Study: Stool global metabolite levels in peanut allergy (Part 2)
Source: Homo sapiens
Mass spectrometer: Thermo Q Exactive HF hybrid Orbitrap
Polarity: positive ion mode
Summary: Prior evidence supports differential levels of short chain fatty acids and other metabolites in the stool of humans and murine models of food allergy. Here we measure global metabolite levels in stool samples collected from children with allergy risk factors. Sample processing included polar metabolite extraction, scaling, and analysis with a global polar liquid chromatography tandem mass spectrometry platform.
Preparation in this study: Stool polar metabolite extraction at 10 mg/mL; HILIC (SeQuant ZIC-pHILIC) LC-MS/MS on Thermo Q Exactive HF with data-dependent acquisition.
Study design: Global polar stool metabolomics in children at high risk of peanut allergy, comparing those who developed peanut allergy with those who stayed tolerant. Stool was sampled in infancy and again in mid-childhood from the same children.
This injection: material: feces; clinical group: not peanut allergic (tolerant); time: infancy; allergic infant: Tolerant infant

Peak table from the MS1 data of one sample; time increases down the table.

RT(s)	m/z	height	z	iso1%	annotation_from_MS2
785	146.1542	1.6e6	1	3
785	210.0977	9.7e5	1	4
787	204.1346	3.0e6	1	3
787	145.1338	2.5e6	-	-
794	232.1407	6.1e6	1	3
798	304.1616	8.7e5	-	-
809	219.1340	1.5e7	1	5
811	247.1402	2.2e7	1	6	C9H19N4O4+
811	144.1020	4.5e6	-	-
813	178.1440	1.1e6	1	5	C8H20NO3+
820	148.1333	1.4e6	1	4
827	159.1493	1.0e8	1	9	C8H19N2O+
827	122.0967	9.3e6	-	-
827	246.1813	6.4e6	1	3
827	105.0703	3.9e6	1	4	C8H9+
827	142.1229	1.8e6	1	4
827	86.0971	1.2e6	1	3
834	148.0969	1.7e6	1	4
843	139.0181	9.4e5	-	-
848	104.0711	4.3e6	1	2
851	114.0917	2.2e6	-	-
852	131.1181	4.3e6	1	2
853	205.1185	2.2e6	1	5	C8H17N2O4+
856	212.0843	1.2e6	-	-
861	212.1937	1.3e6	-	-
861	226.2148	1.0e6	-	-
864	227.1527	2.1e6	-	-
867	226.0927	1.8e6	-	-
867	145.1017	9.3e5	-	-
869	128.1072	1.2e7	1	3	C7H14NO+
869	214.1461	1.4e6	-	-
869	228.1600	9.2e5	-	-
873	212.1395	6.0e8	1	11
873	195.1129	4.1e7	1	6
873	234.1212	2.8e6	-	-
873	226.2161	2.4e6	1	16
873	145.1648	1.0e6	-	-
874	213.1369	3.5e6	1	22
874	227.1528	3.1e6	-	-
874	248.1372	1.4e6	-	-
876	226.1551	6.3e8	1	13
876	212.0831	2.3e6	-	-
877	209.1289	9.8e6	-	-	C11H17N2O2+
877	227.1530	3.1e6	1	7
878	70.0657	9.3e5	-	-
880	213.1375	2.8e6	-	-
883	212.1965	1.6e6	-	-
885	226.2180	1.8e6	-	-
885	228.1617	1.5e6	-	-
891	145.1645	1.0e6	-	-
895	145.1020	1.4e6	1	10
897	145.1660	1.2e6	-	-
900	145.1336	3.3e8	1	8
900	86.0971	4.1e6	1	3
901	146.1310	1.5e6	1	11
902	145.1649	1.4e6	-	-
905	145.1028	1.1e6	-	-
905	145.1660	9.8e5	1	10
907	80.0502	5.5e6	-	-
910	145.1648	1.2e6	-	-
912	145.1026	8.9e5	-	-
917	76.0764	7.2e6	-	-
919	212.0960	6.3e6	1	3
921	228.1343	2.5e6	1	5	C10H18N3O3+
927	131.0909	9.9e5	-	-
929	117.1026	1.6e7	1	2
930	100.0762	7.3e6	1	2
930	106.0868	1.1e6	-	-
932	131.1451	1.7e6	-	-
937	131.0908	2.4e6	-	-
941	131.1181	5.4e8	1	8	N-acetylputrescine, C6H14N2O [M+H]+
942	104.1075	4.9e7	1	4
942	72.0816	2.7e6	-	-
944	114.0917	7.5e7	-	-
945	132.1153	3.3e6	1	6
946	131.1458	2.2e6	1	7
946	131.0917	1.9e6	1	12
948	115.0951	3.9e6	1	1
949	74.0972	1.2e7	-	-
949	131.0909	2.6e6	-	-
950	131.1462	1.2e6	-	-
964	136.0970	2.8e6	1	3
964	90.0920	2.6e6	1	2	C4H12NO+
971	175.1443	5.6e6	1	3
972	166.1076	9.5e6	1	3
984	265.1119	6.4e6	1	4	Thiamine, C12H17N4OS [M]+
985	203.1506	1.5e7	1	6
990	122.0815	4.6e6	-	-
990	162.1127	1.8e6	1	3	C7H16NO3+
993	223.1444	1.3e6	1	5	C12H19N2O2+
1001	205.1549	2.6e6	1	3
1006	128.9538	2.6e6	-	-
1012	147.1130	1.8e6	1	3
1012	117.1027	9.9e5	1	2
1014	138.0916	3.3e7	1	9	C8H12NO+
1014	88.0764	1.6e6	1	2
1014	132.1022	1.5e6	1	4
1015	121.0652	2.9e7	1	9	C8H9O+
1023	164.1283	2.2e7	1	6
1023	215.6550	1.3e6	-	-
1030	102.0919	1.3e6	1	2
1036	118.0867	9.4e6	1	3
1038	189.1599	4.0e6	1	3
1040	180.1021	5.5e6	-	-
1040	186.1240	5.1e6	-	-
1040	254.1613	2.6e6	1	4
1045	204.1347	1.0e6	1	2
1051	116.0711	5.2e6	1	3
1055	133.0975	1.8e7	1	5
1055	115.0871	1.2e6	1	2
1056	185.1400	2.2e6	1	2
1058	191.1393	1.7e6	-	-
1079	216.1345	2.1e6	1	3
1083	246.1814	1.5e6	1	4
1091	161.1287	6.4e6	1	5
1091	90.0920	1.8e6	1	2
1097	102.0919	3.4e6	1	2
1101	236.1840	1.1e6	-	-
1109	266.1613	1.7e6	1	3	C12H20N5O2+
1114	128.1073	1.3e6	-	-
1119	178.1076	5.1e6	-	-
1127	112.0874	3.7e6	1	2
1132	72.0816	1.0e7	1	0
1134	86.0971	2.9e6	1	3
1155	169.0949	6.3e6	1	3
1156	130.0865	1.7e7	1	4
1156	212.0953	1.1e7	1	3
1156	191.1028	2.7e6	1	2
1156	191.0770	1.2e6	1	2
1157	147.1130	1.2e8	1	7
1161	132.1133	4.3e7	1	5
1161	155.1271	3.1e6	-	-
1161	98.0606	9.6e5	1	4
1162	115.0870	7.9e6	-	-
1165	84.0815	4.8e6	1	4
1181	102.0919	9.7e5	1	2
1213	100.1127	8.8e6	1	5
1221	175.1192	4.9e7	1	7
1222	188.1759	2.5e6	1	5
1223	185.1274	1.6e7	1	0
1275	144.9824	8.8e5	-	-
1305	132.1133	1.6e7	1	5
1311	139.0181	1.9e6	1	2
1330	144.0810	3.8e6	1	7	C10H10N+
1330	161.1075	3.5e6	1	8	C10H13N2+
1417	130.0978	1.1e6	1	2
1577	128.9538	7.1e6	1	0
1577	168.9462	1.7e6	1	0
1638	144.9276	1.4e6	-	-
1657	78.9564	1.6e6	-	-
1660	160.9015	5.0e6	1	0
1660	96.9283	3.1e6	-	-
1660	250.0510	2.1e6	-	-
1662	176.8755	1.5e7	1	0
1662	138.9196	2.2e6	-	-
1663	94.9302	2.0e7	-	-
1663	79.9904	1.5e6	1	1
1697	144.9276	1.3e6	1	1
